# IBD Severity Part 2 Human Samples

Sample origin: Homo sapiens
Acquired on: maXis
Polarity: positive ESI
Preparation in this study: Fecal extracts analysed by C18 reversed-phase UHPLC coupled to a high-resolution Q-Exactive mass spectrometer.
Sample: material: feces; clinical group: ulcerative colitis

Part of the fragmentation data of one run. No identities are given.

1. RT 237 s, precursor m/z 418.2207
# mz	RA
294.1357	100
295.1402	17
249.1375	16
120.0820	7
206.1181	7
235.1210	5
296.1480	5
279.1143	4
234.1135	3
293.1246	3
164.0739	3
166.0876	3
221.1033	3
107.0718	3
180.0999	2
362.1571	2
130.0681	2

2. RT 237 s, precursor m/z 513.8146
# mz	RA
133.0867	100
89.0601	56
177.1118	29
124.0800	24
102.0672	16
111.0737	10
144.0762	10
155.1014	9
166.0889	9
454.0640	9
394.1766	8
229.1543	7
354.8936	7
437.6695	7
80.0545	6
283.1790	6
469.7283	6

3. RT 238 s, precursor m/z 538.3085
# mz	RA
535.2872	100
535.7910	72
89.0595	45
133.0850	40
536.2886	40
188.1035	29
166.0913	27
144.0792	23
177.1119	17

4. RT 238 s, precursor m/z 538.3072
# mz	RA
535.2899	100
535.7893	78
144.0772	43
536.2842	38
133.0871	34
89.0587	23
188.1029	20

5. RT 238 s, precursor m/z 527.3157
# mz	RA
133.0856	100
89.0596	53
166.0916	53
144.0778	44
177.1130	39
221.1394	28
188.1030	21
265.1642	10
102.0669	9
87.0437	8
232.1297	7
210.1173	7
131.0708	7
325.1573	7
254.1411	6
309.1907	6
226.1527	5
124.0761	5

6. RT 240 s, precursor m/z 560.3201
# mz	RA
557.2986	100
166.0906	81
144.0769	72
557.8044	68
558.3091	43
177.1104	39
188.1050	39
133.0847	38
89.0601	33
232.1252	31
303.1669	22

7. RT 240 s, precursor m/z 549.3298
# mz	RA
133.0864	100
144.0767	77
166.0899	70
89.0595	56
177.1118	38
188.1032	31
221.1366	20
210.1155	14
232.1230	10
178.1137	7
175.0966	6
102.0666	6
132.0737	5
305.1471	5
393.2034	5
87.0443	4
265.1615	4
146.0924	4

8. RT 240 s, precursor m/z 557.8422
# mz	RA
133.0861	100
166.0894	78
144.0761	60
177.1140	49
89.0597	33
210.1148	24
180.1046	22
188.1082	17
232.1274	17
254.1406	16
167.1060	15
229.1516	14
415.1500	14
523.9370	14
391.1956	13
107.0689	13
484.8851	12
383.2099	12

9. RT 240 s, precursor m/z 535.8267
# mz	RA
133.0859	100
177.1115	54
124.0813	34
89.0608	31
102.0676	17
155.0989	14
221.1381	14
87.0441	12
164.1033	11
80.0539	9
533.2693	7
309.2016	7
249.1625	6
134.0902	6
429.5221	6
73.0646	6
199.1258	6
382.0347	5

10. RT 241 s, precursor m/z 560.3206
# mz	RA
557.3021	100
557.8036	52
133.0845	33
558.2991	32
166.0900	29
89.0595	26
144.0781	21
180.1028	14

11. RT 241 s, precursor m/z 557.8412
# mz	RA
133.0852	100
177.1111	44
144.0764	36
89.0588	31
325.1551	23
188.1035	21
229.1517	21
209.0637	17
415.1422	15
220.9378	14
277.1515	14
383.0942	14
221.1402	14
472.3445	14
555.2851	14

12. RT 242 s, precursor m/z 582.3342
# mz	RA
579.3107	100
579.8152	69
133.0846	42
177.1121	31
188.1027	30
166.0873	27
89.0591	23
580.3201	23
144.0764	21

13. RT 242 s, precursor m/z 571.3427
# mz	RA
133.0853	100
89.0596	76
144.0767	66
177.1122	62
166.0898	58
188.1024	44
210.1162	33
221.1394	16
254.1417	12
178.1140	8
265.1656	8
134.0872	8
232.1286	7
122.0650	7
283.1768	6
175.0943	6
303.1693	6
199.0978	5

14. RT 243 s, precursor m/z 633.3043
# mz	RA
508.2057	100
509.2179	60
465.2259	25
450.2010	23
510.2224	21
491.2054	13
344.1490	10
511.2271	9
343.1273	9
436.1940	8
180.1037	7
625.3466	7
361.1705	6
625.8491	6
446.1165	5
449.1920	5
510.8139	5

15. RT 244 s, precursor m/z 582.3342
# mz	RA
133.0860	100
177.1132	63
89.0601	45
579.3151	33
124.0801	32
146.0926	27
199.1249	22
580.3365	15
175.0969	15
155.0980	14
188.1034	12
579.8157	10
102.0686	10
303.1678	9
142.0916	8
80.0545	7
144.0777	6
222.1398	6

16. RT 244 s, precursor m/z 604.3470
# mz	RA
601.8265	100
601.3271	81
133.0865	56
177.1128	37
89.0603	36
602.3378	35
144.0794	32
188.1013	29
166.0901	23
210.1154	20
221.1424	18
593.3339	17

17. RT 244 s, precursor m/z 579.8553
# mz	RA
133.0860	100
177.1128	40
155.0993	35
89.0595	31
124.0798	23
102.0678	13
221.1371	12
199.1239	8
265.1659	8
168.1103	6
309.1935	6
452.1649	5
146.0927	5
292.1691	5
87.0427	5
120.0775	5
135.0861	5
134.0902	4

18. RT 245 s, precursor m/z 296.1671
# mz	RA
124.0758	100
163.0748	68
191.1061	66
125.0824	62
145.1005	61
219.1009	56
285.1583	47
271.0915	39
110.0602	36
164.0741	27
117.0699	19
96.0798	16
286.1642	14
275.0548	13
250.9402	13
293.0735	13
180.0995	12
220.1031	11

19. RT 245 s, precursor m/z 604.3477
# mz	RA
464.2170	100
601.3234	89
601.8289	66
511.1630	55
602.3352	50
133.0881	49
587.2841	48
166.0904	42
188.1032	40
465.2202	37
144.0768	37
89.0613	36
480.2166	32
463.2066	31
303.0577	25
588.2980	25
555.1259	24
309.1906	24

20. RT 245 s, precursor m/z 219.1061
# mz	RA
117.0696	100
155.0854	93
173.0958	48
91.0549	37
145.1000	37
115.0545	36
153.0696	33
129.0696	30
128.0617	30
158.0723	29
131.0484	26
145.0647	24
107.0476	22
130.0756	21
116.0565	15
141.0686	14
155.0605	14
163.0752	14

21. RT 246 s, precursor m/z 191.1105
# mz	RA
117.0697	100
115.0544	74
91.0541	55
107.0491	16
118.0754	15
145.0991	13
103.0550	10
116.0597	10
129.0699	7
105.0687	6
128.0619	6
77.0390	5
92.0580	5
78.0442	4
130.0709	3
105.0451	3
163.0717	2
119.0796	2

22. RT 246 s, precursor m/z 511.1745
# mz	RA
293.0700	100
275.0597	45
311.0822	24
294.0730	21
193.0535	13
211.0659	9
175.0445	6
276.0621	6
180.1035	5
281.0817	4
249.0820	3
312.0832	3
284.0656	3
295.0698	3
382.9781	2
491.2429	2
297.0076	2
215.1431	2

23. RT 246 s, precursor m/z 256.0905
# mz	RA
191.1060	100
145.1008	94
163.0758	58
193.0542	46
117.0709	38
173.0949	33
175.0430	33
107.0509	16
249.0783	15
192.1071	15
219.1000	14
118.0781	13
164.0793	13
56.9637	12
247.0672	11
147.1096	10
211.0629	7
207.0227	6

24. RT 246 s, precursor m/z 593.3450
# mz	RA
343.1658	100
344.1725	92
345.1761	20
468.2494	20
469.2559	15
591.3181	13
466.2345	6
467.2402	6
470.2592	4
346.1788	2
271.1445	1
285.1607	1
325.1546	1

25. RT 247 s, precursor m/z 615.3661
# mz	RA
613.2993	100
144.0771	24
133.0858	22
188.1027	21
89.0602	20
166.0901	19
490.2317	19
177.1114	13
210.1157	11
491.2356	10
365.1464	9
593.3334	8
232.1310	8
492.2424	7
366.1494	5
325.1520	4
221.1400	4
594.3419	4

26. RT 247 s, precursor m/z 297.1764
# mz	RA
285.1602	100
124.0753	90
125.0835	43
83.0860	42
164.0726	40
191.1068	36
211.1237	27
110.0603	27
136.0775	22
126.0896	21
286.1622	20
284.1536	20
96.0796	20
283.1436	19
271.1435	15
225.1395	15
219.1012	13
212.1303	13

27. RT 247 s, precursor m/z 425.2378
# mz	RA
423.2231	100
240.1135	18
293.0685	17
325.1420	16
180.1057	15
124.0748	15
262.1315	14
390.1816	13
196.0975	11
372.1938	10
423.2904	10

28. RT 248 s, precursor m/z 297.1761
# mz	RA
124.0760	100
285.1604	90
125.0836	53
126.0915	43
110.0596	41
83.0856	41
211.1234	34
164.0720	34
286.1631	31
212.1310	26
283.1438	22
191.1070	20
226.1481	16
145.1001	16
219.1019	16
136.0751	16
271.1418	16
180.1018	15

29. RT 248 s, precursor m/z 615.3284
# mz	RA
365.1476	100
613.2993	64
490.2309	35
366.1523	34
491.2360	26
492.2462	22
325.1510	20
313.1511	18
202.0837	16
343.1659	10
367.1592	9
446.2388	9
321.1595	8
489.2214	7
506.1933	7
327.1661	6
133.0880	5
315.1682	5

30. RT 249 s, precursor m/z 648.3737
# mz	RA
645.3554	100
188.1032	60
645.8853	54
645.8575	45
646.3555	43
144.0753	42
635.2860	40
133.0862	32
303.1696	31
615.3166	29
221.1401	28
613.3026	28
637.3004	26
166.0885	24
232.1339	22
254.1432	21
645.0063	21
276.1571	21
